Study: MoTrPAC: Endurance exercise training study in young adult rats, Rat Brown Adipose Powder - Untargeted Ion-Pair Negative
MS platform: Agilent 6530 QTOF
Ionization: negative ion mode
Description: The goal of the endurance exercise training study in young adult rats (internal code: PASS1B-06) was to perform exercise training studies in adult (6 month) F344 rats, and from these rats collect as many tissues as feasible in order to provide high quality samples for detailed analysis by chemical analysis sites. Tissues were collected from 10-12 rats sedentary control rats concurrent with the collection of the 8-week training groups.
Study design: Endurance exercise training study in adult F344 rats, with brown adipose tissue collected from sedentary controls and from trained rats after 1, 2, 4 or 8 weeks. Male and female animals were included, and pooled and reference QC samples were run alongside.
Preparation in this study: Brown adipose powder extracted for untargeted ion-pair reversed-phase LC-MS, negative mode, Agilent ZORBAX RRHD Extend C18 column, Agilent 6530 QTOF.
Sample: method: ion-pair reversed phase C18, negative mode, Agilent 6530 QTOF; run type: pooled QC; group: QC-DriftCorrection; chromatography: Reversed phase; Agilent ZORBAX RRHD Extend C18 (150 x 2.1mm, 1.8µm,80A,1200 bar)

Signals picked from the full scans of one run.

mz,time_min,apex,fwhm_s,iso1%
397.004,2.08,8.6e3,8,-
250.972,2.08,5.0e3,11,-
479.001,2.08,4.6e3,4,-
592.938,2.08,4.2e3,14,-
498.981,2.08,4.1e3,18,-
252.968,2.08,4.1e3,8,-
572.960,2.08,3.4e3,12,-
492.955,2.08,3.3e3,13,-
512.932,2.08,2.7e3,5,-
614.929,2.08,2.7e3,13,-
451.037,2.08,2.6e3,5,-
734.932,2.08,2.4e3,15,-
564.989,2.08,2.4e3,25,-
578.967,2.08,2.4e3,9,-
557.974,2.08,2.3e3,22,-
696.987,2.08,2.2e3,6,-
332.975,2.10,4.7e3,11,-
720.975,2.10,2.9e3,17,-
223.020,2.10,2.9e3,22,-
232.869,2.10,2.4e3,20,-
338.056,2.15,7.1e3,13,16
262.069,2.15,4.9e3,12,-
420.059,2.15,4.5e3,8,-
502.057,2.15,2.8e3,5,-
460.013,2.15,2.5e3,11,-
442.042,2.15,2.5e3,13,-
491.133,2.17,6.1e3,10,-
256.094,2.17,2.5e3,16,-
568.224,2.18,3.9e3,10,-
392.152,2.18,2.8e3,6,-
509.105,2.18,2.8e3,12,-
497.150,2.18,2.6e3,10,-
573.134,2.18,2.2e3,9,-
361.141,2.18,2.1e3,6,-
284.051,2.18,2.1e3,10,-
535.109,2.18,2.1e3,7,-
513.116,2.18,2.1e3,10,-
202.047,2.18,2.0e3,11,-
486.221,2.20,8.8e3,7,21
415.147,2.20,5.4e3,10,24
405.105,2.20,3.4e3,8,-
384.134,2.20,2.7e3,7,-
520.155,2.20,2.3e3,7,-
620.122,2.20,2.1e3,22,-
327.063,2.20,2.1e3,8,-
430.223,2.22,7.0e3,7,27
530.189,2.22,6.7e3,8,29
562.206,2.22,4.9e3,9,35
498.175,2.22,4.9e3,7,-
427.102,2.22,4.8e3,9,-
633.278,2.22,4.3e3,6,-
536.206,2.22,3.7e3,8,-
342.173,2.22,3.0e3,7,-
500.170,2.22,3.0e3,6,-
360.129,2.22,2.8e3,9,-
651.252,2.22,2.8e3,5,-
551.140,2.22,2.6e3,11,-
548.154,2.22,2.6e3,9,-
469.137,2.22,2.6e3,13,-
644.209,2.22,2.5e3,9,-
665.302,2.22,2.5e3,5,-
250.951,2.22,2.5e3,10,-
473.062,2.22,2.5e3,8,47
504.194,2.22,2.3e3,6,-
733.246,2.22,2.3e3,7,-
783.224,2.22,2.1e3,5,-
374.118,2.22,2.0e3,6,-
409.129,2.23,9.4e3,10,26
480.203,2.23,9.2e3,7,24
304.103,2.23,7.6e3,12,-
436.242,2.23,6.7e3,7,-
189.097,2.23,5.5e3,8,-
339.163,2.23,3.9e3,8,-
639.299,2.23,3.7e3,7,-
683.265,2.23,3.7e3,7,-
580.171,2.23,3.6e3,8,-
356.029,2.23,3.2e3,12,-
583.300,2.23,2.7e3,5,-
689.285,2.23,2.6e3,5,-
492.240,2.23,2.5e3,7,-
289.184,2.25,7.3e3,8,-
354.082,2.25,4.3e3,9,-
457.181,2.25,3.4e3,6,-
451.163,2.25,2.8e3,11,-
519.120,2.25,2.2e3,7,-
398.062,2.27,3.0e3,12,-
467.048,2.27,3.0e3,14,-
325.042,2.28,6.3e3,10,-
236.003,2.28,2.6e3,13,-
533.167,2.28,2.0e3,13,-
381.009,2.30,5.2e3,7,-
326.988,2.30,3.7e3,7,-
528.070,2.31,3.1e3,17,43
458.103,2.31,2.9e3,15,-
380.089,2.31,2.3e3,13,-
634.062,2.31,2.2e3,7,-
394.960,2.31,2.2e3,6,-
506.022,2.31,2.2e3,14,-
554.055,2.31,2.1e3,5,-
452.083,2.33,8.5e3,28,-
